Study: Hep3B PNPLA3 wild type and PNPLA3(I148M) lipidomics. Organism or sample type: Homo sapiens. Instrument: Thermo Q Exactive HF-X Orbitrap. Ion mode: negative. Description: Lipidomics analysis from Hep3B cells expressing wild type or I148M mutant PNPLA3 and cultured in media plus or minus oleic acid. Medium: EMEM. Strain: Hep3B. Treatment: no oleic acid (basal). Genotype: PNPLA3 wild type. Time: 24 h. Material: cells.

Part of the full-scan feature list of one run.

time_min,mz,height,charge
9.63,828.4798,2.8e5,1
9.63,896.4672,1.4e5,1
9.63,778.4646,1.2e5,-
9.63,706.4668,1.2e5,1
9.63,869.5195,1.1e5,-
9.63,653.4591,5.4e4,-
9.63,211.0971,5.2e4,-
9.63,846.4542,4.3e4,-
9.65,847.5495,7.2e4,-
9.65,958.4368,5.6e4,-
9.65,830.5940,5.5e4,-
9.66,874.5606,3.6e5,1
9.66,901.5060,1.0e5,-
9.66,839.5053,9.9e4,-
9.66,812.5454,8.0e4,-
9.66,890.4492,7.8e4,-
9.66,978.4920,5.2e4,-
9.66,302.8273,5.1e4,-
9.66,765.5290,4.9e4,-
9.66,1088.1284,4.2e4,-
9.68,892.5321,1.8e5,1
9.68,248.9526,7.7e4,-
9.68,775.6166,6.8e4,-
9.68,744.5193,5.5e4,-
9.69,943.2045,1.0e5,-
9.69,910.5035,1.0e5,1
9.69,895.5368,5.8e4,-
9.71,842.5164,3.5e5,1
9.71,241.0563,1.2e5,-
9.71,968.2246,1.0e5,1
9.71,876.5670,1.0e5,-
9.71,941.2061,7.5e4,-
9.71,960.5195,5.8e4,-
9.71,770.5373,5.6e4,-
9.72,297.0470,3.6e5,-
9.72,314.0778,2.7e5,-
9.72,224.0270,2.5e5,-
9.72,225.0249,2.2e5,-
9.72,315.0749,1.9e5,-
9.72,240.0587,1.3e5,-
